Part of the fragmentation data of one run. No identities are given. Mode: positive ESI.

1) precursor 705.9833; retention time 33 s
644.0071 | 999
645.0132 | 273
705.9764 | 267
602.0259 | 225
519.9799 | 68
643.8900 | 48
277.9405 | 44
296.9413 | 44
599.1962 | 44
601.8793 | 41

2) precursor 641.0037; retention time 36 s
602.0193 | 999
640.9990 | 787
582.0231 | 385
334.9637 | 315
163.0775 | 260
393.9557 | 252
562.6968 | 228
287.9382 | 220
518.9886 | 220
279.1447 | 212

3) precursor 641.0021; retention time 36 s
641.0050 | 999
602.0279 | 220
542.0170 | 194
478.0095 | 189
320.8562 | 167
463.0010 | 163
603.0171 | 163
353.9643 | 154
497.2607 | 154
477.8218 | 145

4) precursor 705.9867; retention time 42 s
644.0137 | 999
705.9783 | 461
645.0095 | 194
602.0144 | 165
393.9678 | 139
623.0275 | 108
643.9469 | 93
641.0093 | 88
603.0367 | 81
112.9911 | 79

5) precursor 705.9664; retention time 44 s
644.0100 | 999
602.0286 | 434
371.9615 | 157
645.0245 | 119
643.8903 | 103
644.0706 | 100
622.0437 | 98
579.2654 | 90
538.7606 | 81
132.0519 | 79

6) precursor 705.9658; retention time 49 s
644.0123 | 999
645.0005 | 207
602.0182 | 196
622.0167 | 112
646.0078 | 95
603.0203 | 93
404.7842 | 82
688.3547 | 82
105.0344 | 79
309.9599 | 79

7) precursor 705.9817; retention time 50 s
644.0095 | 999
705.9850 | 565
602.0164 | 285
247.9361 | 92
603.0240 | 92
390.8342 | 87
594.5002 | 87
276.8351 | 84
310.0754 | 81
645.0100 | 81

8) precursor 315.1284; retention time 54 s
149.0595 | 999
150.0643 | 222
105.0343 | 189
248.0520 | 42
259.0865 | 41

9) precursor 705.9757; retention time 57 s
644.0091 | 999
705.9794 | 385
645.0090 | 199
602.0204 | 189
393.9451 | 105
393.0690 | 102
490.1654 | 100
562.0316 | 92
643.9055 | 81
622.0214 | 79

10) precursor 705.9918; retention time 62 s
644.0079 | 999
645.0182 | 251
622.0278 | 78
627.1714 | 62
677.9852 | 57
567.9960 | 54
196.9388 | 52
623.0404 | 52
643.9003 | 48
115.0272 | 47

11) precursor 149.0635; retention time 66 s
105.0344 | 999
132.0027 | 249
119.9984 | 142
105.9580 | 134
80.9956 | 115
122.0066 | 115
124.0292 | 107
136.9898 | 107
130.0512 | 88
130.0054 | 73

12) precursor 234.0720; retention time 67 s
225.0652 | 999
99.0449 | 755
199.0199 | 510
166.0498 | 489
133.0847 | 449
224.0072 | 387
204.9887 | 367
214.9118 | 367
212.9595 | 326

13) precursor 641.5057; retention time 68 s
602.0227 | 999
641.5096 | 497
582.0182 | 210
246.9135 | 164
533.9565 | 164
314.3543 | 158
541.9813 | 158
310.9447 | 146
402.8031 | 146
499.5060 | 146

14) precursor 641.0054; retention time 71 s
640.9977 | 999
602.0222 | 412
621.9714 | 178
314.9652 | 143
434.1095 | 139
246.9069 | 135
359.3486 | 135
535.2476 | 135
539.9965 | 135
552.4047 | 135

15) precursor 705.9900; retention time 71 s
644.0126 | 999
705.9966 | 428
645.0051 | 214
602.0060 | 136
89.1138 | 109
600.9711 | 109
410.0090 | 93
454.0680 | 93
167.8680 | 90
600.2621 | 87

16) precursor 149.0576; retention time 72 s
149.0591 | 999
105.0349 | 120
130.0056 | 57
128.0181 | 53
138.0565 | 44

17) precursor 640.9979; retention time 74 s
641.0010 | 999
602.0205 | 656
520.0146 | 158
331.2154 | 124
251.9815 | 110
407.1467 | 110
339.0057 | 106
582.0211 | 106
599.3012 | 103
400.9056 | 100

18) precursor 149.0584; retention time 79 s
149.0600 | 999
105.0332 | 176
130.0852 | 60
147.0112 | 60
126.9899 | 49
146.0344 | 47
121.0270 | 45

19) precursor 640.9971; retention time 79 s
602.0187 | 999
641.0015 | 925
472.8214 | 199
540.9781 | 199
120.9770 | 182
306.9990 | 176
581.9604 | 176
229.9829 | 159
577.9565 | 148
252.9298 | 136

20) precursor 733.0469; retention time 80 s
622.0325 | 999
377.0284 | 405
397.0297 | 391
644.0082 | 299
713.9640 | 236
602.0283 | 217
500.0800 | 193
576.7767 | 164
667.4971 | 154
421.0587 | 150

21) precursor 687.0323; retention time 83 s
622.0361 | 999
602.0280 | 917
540.0194 | 721
640.9993 | 679
386.0234 | 494
667.5031 | 484
667.0081 | 443
131.0057 | 412
667.0625 | 391
656.5178 | 381

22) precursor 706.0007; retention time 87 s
644.0067 | 999
645.0225 | 361
622.0301 | 114
455.9908 | 104
393.9768 | 78
602.0193 | 78
678.0102 | 71
269.9370 | 69
286.0092 | 69
470.9095 | 69

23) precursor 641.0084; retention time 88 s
641.0112 | 999
602.0287 | 475
518.0040 | 262
402.4471 | 158
582.0126 | 158
304.0921 | 154
581.2264 | 149
197.0142 | 145
288.9769 | 127
391.9708 | 127

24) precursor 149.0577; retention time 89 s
149.0602 | 999
105.0335 | 237
88.9516 | 81
133.0675 | 79
106.0381 | 72
139.9799 | 69
130.0075 | 67
126.9838 | 62
132.0072 | 57
98.9996 | 54

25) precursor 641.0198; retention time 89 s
602.0175 | 999
602.9990 | 506
127.1382 | 493
581.9977 | 466
221.0328 | 440
285.9188 | 440
538.0518 | 440
637.9714 | 426
354.9546 | 413
601.1913 | 400

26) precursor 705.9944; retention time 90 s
644.0171 | 999
705.9951 | 334
602.0104 | 285
645.0079 | 203
677.9918 | 154
622.0243 | 115
676.4671 | 111
582.0148 | 108
619.2871 | 105
373.4527 | 102

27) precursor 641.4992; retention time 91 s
602.0278 | 999
380.3967 | 247
604.0253 | 216
596.1788 | 185
183.0197 | 179
241.0782 | 173
322.2709 | 173
499.9865 | 166
522.0132 | 166
204.9702 | 160

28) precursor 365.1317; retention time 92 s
365.1338 | 999
337.2117 | 256
243.1029 | 130
180.9870 | 123
81.0712 | 120
265.0161 | 104
339.2216 | 104
334.1015 | 101
165.1041 | 91
178.9400 | 84

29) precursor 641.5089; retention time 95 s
602.0251 | 999
480.7955 | 285
622.0481 | 214
219.9433 | 208
309.9817 | 208
457.9847 | 208
582.0192 | 208
489.1160 | 188
229.9516 | 182
112.0529 | 169

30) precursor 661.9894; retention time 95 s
622.0291 | 999
659.9783 | 254
602.0093 | 138
245.9364 | 116
274.0361 | 99
478.0084 | 88
371.9695 | 85
640.9944 | 81
518.2142 | 79
641.1449 | 79

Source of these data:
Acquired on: impact
Study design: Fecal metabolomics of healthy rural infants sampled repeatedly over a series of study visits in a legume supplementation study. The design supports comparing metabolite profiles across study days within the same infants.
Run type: blank
Method: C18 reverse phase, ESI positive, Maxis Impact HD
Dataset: Malawi Legume Study
Accession: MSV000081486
